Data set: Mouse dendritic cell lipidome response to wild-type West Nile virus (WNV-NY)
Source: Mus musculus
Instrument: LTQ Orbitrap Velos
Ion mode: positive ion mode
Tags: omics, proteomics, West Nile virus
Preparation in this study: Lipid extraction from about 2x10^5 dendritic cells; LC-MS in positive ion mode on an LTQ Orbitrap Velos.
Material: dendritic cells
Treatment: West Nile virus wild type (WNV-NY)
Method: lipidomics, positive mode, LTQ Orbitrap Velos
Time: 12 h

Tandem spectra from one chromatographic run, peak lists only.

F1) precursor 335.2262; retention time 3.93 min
strong (>30%): 317.2525
medium (5-30%): 205.0786 277.2115 318.1262
weak (<5%): 149.1399 195.0202 249.9638 275.3283 290.1907 290.9923

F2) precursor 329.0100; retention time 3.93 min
strong (>30%): 98.9854
medium (5-30%): 174.9940 176.9912
weak (<5%): 118.0312 122.0051 127.0187 227.0664 245.1168 252.9998

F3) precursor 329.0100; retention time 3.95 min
strong (>30%): 251.0698 252.9877
medium (5-30%): 175.0286 311.2515
weak (<5%): 176.9779 222.9918 245.3060 251.9716 253.8301 312.1502

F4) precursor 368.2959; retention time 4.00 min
strong (>30%): 327.1887 338.2767 350.2720 351.1898
medium (5-30%): 198.0921 284.0759 310.2044 322.2781 324.0347 336.2888

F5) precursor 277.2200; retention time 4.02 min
strong (>30%): 241.2506 242.1877 249.1968 259.2316 260.1157
medium (5-30%): 161.1226 162.1938 177.2010 179.0517 231.2325

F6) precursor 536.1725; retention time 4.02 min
strong (>30%): 149.0463 281.0538 299.0647 415.0407
medium (5-30%): 167.0567 221.0865 223.0657 239.0992 344.9802 359.0307

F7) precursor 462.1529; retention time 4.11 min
strong (>30%): 444.1662 445.1166
medium (5-30%): 376.9814 398.9572 402.1620 406.1095 407.2555 431.8912 433.2249 439.9596

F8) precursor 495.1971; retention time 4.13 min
strong (>30%): 331.1341 369.1866 377.0954 387.1973 409.1220 433.1585 465.1853 495.1956
medium (5-30%): 181.0279 313.1230

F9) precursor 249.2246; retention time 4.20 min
strong (>30%): 217.0879 249.2235
medium (5-30%): 124.0774 179.1445 193.0665 231.2121
weak (<5%): 175.0782 177.1660 189.1653 231.1398

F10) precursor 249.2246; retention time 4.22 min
strong (>30%): 231.1602
medium (5-30%): 151.8712 175.0648 179.1988 189.2325 193.1343 205.2550 207.1258 213.1597 217.0603

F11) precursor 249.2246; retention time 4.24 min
strong (>30%): 189.2091 207.2308 221.2538 231.2836
medium (5-30%): 165.1730 177.0108 187.1946 193.1270 232.1348 235.1290

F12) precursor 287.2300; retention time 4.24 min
strong (>30%): 177.0693
medium (5-30%): 125.0013 160.9785 222.9712 224.9679
weak (<5%): 97.0061 98.9851 162.9750 178.0724

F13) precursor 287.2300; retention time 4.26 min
strong (>30%): 177.0400 269.2379
medium (5-30%): 127.0084 186.8835 198.2219 201.0254 214.8450 228.0794 231.0140 270.0238

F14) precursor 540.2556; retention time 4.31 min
strong (>30%): 387.1973 433.1587 465.1852 495.1956
medium (5-30%): 331.1340 369.1864 377.0953 409.1217 439.1326
weak (<5%): 313.1248

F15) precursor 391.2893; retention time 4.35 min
strong (>30%): 71.0698 148.9477 279.1020 373.1384
medium (5-30%): 261.2563 331.0655 333.1245 347.2942 359.2165 374.0621

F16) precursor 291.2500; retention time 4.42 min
strong (>30%): 203.0538 273.2196 274.1523
medium (5-30%): 151.0610 165.2128 205.1658 245.2195 256.1956 263.2704 275.1683

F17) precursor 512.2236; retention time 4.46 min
strong (>30%): 494.1014 495.1747 503.4759
medium (5-30%): 422.4382 449.0167 468.1106 469.0520 490.1532 496.1436 502.3599

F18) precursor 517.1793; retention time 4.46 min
strong (>30%): 517.1784
medium (5-30%): 409.1790 455.1404
weak (<5%): 193.8967 252.2435 304.7932 410.1823 456.1453 487.1666

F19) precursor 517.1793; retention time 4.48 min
strong (>30%): 409.3180 410.1959 455.1484 457.0915 487.2110 499.7878
medium (5-30%): 429.3315 432.8948 445.9420 499.1157

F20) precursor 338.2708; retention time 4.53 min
strong (>30%): 293.2395 320.1348 321.2040
medium (5-30%): 99.0945 134.0403 234.1011 283.1429 292.2800 303.3254 311.2295

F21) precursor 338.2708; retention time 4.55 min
strong (>30%): 293.0414 320.1067 321.2052
medium (5-30%): 189.1292 198.1554 206.0096 253.0263 278.2888 280.1741 322.1210

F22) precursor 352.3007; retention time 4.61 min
strong (>30%): 294.1995 334.2198
medium (5-30%): 246.1877 267.1243 277.0497 279.0778 294.8867 307.1427 320.1349 335.2555

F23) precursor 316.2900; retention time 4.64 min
strong (>30%): 196.1933 244.1251 273.0843 280.3420 284.1027 299.1874 306.9756
medium (5-30%): 172.0495 242.2793 274.9684

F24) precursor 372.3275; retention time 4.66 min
strong (>30%): 309.1053 327.2048 354.3365 355.2419 356.2390
medium (5-30%): 172.1484 259.2475 260.2771 283.1000 317.2345

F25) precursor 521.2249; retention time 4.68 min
strong (>30%): 463.2787 503.2783 504.2573
medium (5-30%): 264.3246 461.3649 476.8836 482.6784 486.3726 490.4236 512.1388

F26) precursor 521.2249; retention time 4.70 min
strong (>30%): 463.3235 504.3313
medium (5-30%): 331.6533 458.8823 476.9581 477.7783 486.8103 502.6814 503.5504 512.7148

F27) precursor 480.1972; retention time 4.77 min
strong (>30%): 451.2135 463.1597
medium (5-30%): 424.2382 425.2911 462.2792
weak (<5%): 369.2226 406.9949 420.2300 452.2224 472.3942

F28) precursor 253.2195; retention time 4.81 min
strong (>30%): 235.1695
medium (5-30%): 141.1360 207.1516 217.1824
weak (<5%): 111.0815 125.0936 137.1576 175.0541 177.0927

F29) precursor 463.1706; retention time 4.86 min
strong (>30%): 275.0107 408.1092
medium (5-30%): 183.0433 229.0048 276.0142 351.0434 352.0463 407.1061 435.1741
weak (<5%): 147.1191

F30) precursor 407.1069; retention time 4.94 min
strong (>30%): 351.0493
medium (5-30%): 177.0856 377.1122
weak (<5%): 321.0108 351.7519

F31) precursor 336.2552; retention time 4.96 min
strong (>30%): 206.0691 224.1308 291.2591 318.2438 319.2907
medium (5-30%): 194.0985 223.1378 262.2875 305.1920 327.1832

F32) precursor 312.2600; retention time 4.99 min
strong (>30%): 277.2191 295.2302
medium (5-30%): 109.1025 123.1181 142.9403 175.1489 230.2143 258.1803 259.2089 294.2468

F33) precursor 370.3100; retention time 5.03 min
strong (>30%): 197.0890 293.1267 300.1748 311.1788 312.2540 325.2232 328.1425 352.2591 353.1768
medium (5-30%): 307.2740

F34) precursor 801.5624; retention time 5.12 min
strong (>30%): 219.0468 784.4884
medium (5-30%): 203.1302 219.7493 513.1044 680.8820 783.3033
weak (<5%): 453.2304 504.2987 765.9813

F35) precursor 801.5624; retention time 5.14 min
strong (>30%): 219.0972 784.4271
medium (5-30%): 728.6063 783.2349
weak (<5%): 203.0633 614.3102 672.4639 741.1837 786.6102 790.2883

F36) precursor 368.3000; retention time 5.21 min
strong (>30%): 323.2508 350.2874 351.3234
medium (5-30%): 198.1985 292.3441 298.1487 310.2589 327.2269 332.3864 368.3040

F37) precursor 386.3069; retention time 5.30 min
strong (>30%): 276.2504 323.2042 341.3281
medium (5-30%): 255.1152 275.2944 294.2975 305.3206 331.1263 368.3702 369.2559

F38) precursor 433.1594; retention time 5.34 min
strong (>30%): 433.1587
medium (5-30%): 147.1185 245.0002 321.0322 377.0957
weak (<5%): 163.0173 189.1659 215.1456 223.0543 279.1176

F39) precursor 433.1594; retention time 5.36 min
strong (>30%): 321.0210 377.0889 433.1573
medium (5-30%): 215.1320 223.0116 245.0044 279.0994 335.2140 377.7643
weak (<5%): 227.0221

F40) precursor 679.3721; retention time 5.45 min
strong (>30%): 184.1070 309.2120 510.9911 594.2823 606.2931 635.3056 643.8567 658.2310 661.3022 662.3573

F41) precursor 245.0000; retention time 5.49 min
strong (>30%): 147.1165 163.0372 227.2533
medium (5-30%): 83.1048 117.0880 123.0594 151.0748 171.1884 203.1475 213.1469

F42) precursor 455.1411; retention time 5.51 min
strong (>30%): 375.2306 409.0420 437.3483
medium (5-30%): 295.2763 376.1077 392.2278 399.1849 423.2638 438.2586 445.8143

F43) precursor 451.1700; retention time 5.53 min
strong (>30%): 244.9348 395.0628
medium (5-30%): 198.9647 433.2219
weak (<5%): 387.1930

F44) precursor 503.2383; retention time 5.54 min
strong (>30%): 217.1010 447.1738 503.2371
medium (5-30%): 353.1911
weak (<5%): 135.1182 149.0378 165.0329 297.1288 315.1393 371.2025

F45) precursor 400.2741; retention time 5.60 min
strong (>30%): 299.1238 300.1440 323.1819 368.3709 382.1975
medium (5-30%): 337.1869 355.3521 364.2446 383.2887 383.9826

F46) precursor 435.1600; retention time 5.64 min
strong (>30%): 435.1645
medium (5-30%): 147.1183 244.9999 246.0035 247.0044 378.0987 379.1006
weak (<5%): 148.1218 322.0356 323.0376

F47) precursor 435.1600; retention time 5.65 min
strong (>30%): 280.0986 322.0177 378.0937 379.0632
medium (5-30%): 279.0902 281.0767 320.9956 323.0209 377.0796 435.1657

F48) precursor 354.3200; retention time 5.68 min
strong (>30%): 103.0764 285.0127
medium (5-30%): 119.0712 163.0558 297.0326 339.2796

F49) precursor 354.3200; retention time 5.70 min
strong (>30%): 103.1399 175.1416 291.2224 309.2451 336.2647 337.1951
medium (5-30%): 308.1564 310.1835 318.2321 319.3336

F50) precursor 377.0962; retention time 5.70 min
strong (>30%): 321.0319 377.0952
medium (5-30%): 91.0552 151.0169 163.0172 181.0277 223.0542 226.9891 241.0648 244.9998

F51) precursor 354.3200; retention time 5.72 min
strong (>30%): 103.0559 175.1673 309.2468 336.3101 337.2419
medium (5-30%): 224.0924 266.9102 291.1304 295.1157 319.3047

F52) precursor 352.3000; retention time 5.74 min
strong (>30%): 238.1428 294.2274 334.2371 335.1185
medium (5-30%): 265.0353 289.1842 292.1401 307.2738 308.2639 320.1828

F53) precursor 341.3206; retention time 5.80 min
strong (>30%): 269.2325 278.3291 323.3215
medium (5-30%): 241.1935 251.1989 281.2092 295.2281 305.3315 309.1900 324.3005

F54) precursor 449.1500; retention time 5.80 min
strong (>30%): 393.0901
medium (5-30%): 260.9951 337.0266 449.1523

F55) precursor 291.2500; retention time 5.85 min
strong (>30%): 291.2461
medium (5-30%): 274.2195
weak (<5%): 105.0348 147.0821 148.0851 245.1927 273.1878

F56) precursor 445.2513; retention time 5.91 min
strong (>30%): 429.2005
medium (5-30%): 336.9674 382.2653 399.4758 426.2267 427.3192 428.4871 429.9651 436.8455
weak (<5%): 400.4531

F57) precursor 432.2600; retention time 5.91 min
strong (>30%): 279.0929 321.0030 377.0865 387.1902
medium (5-30%): 215.1248 223.0276 244.9815
weak (<5%): 159.1385 388.0050

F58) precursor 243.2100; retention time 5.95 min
strong (>30%): 145.0779 147.0970 159.1073 161.1084 173.1273 187.1549 201.1253 215.1655
medium (5-30%): 131.0216 175.1764

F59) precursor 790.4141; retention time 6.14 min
strong (>30%): 772.4845 782.5724 790.4071
medium (5-30%): 336.2130 404.3040 475.1613 596.4705 649.7156 709.5220 755.8239

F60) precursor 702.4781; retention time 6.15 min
strong (>30%): 316.1980
medium (5-30%): 281.2432 298.1689 331.1624 387.2964 390.0240 540.0120 667.4993 684.3811 685.5572
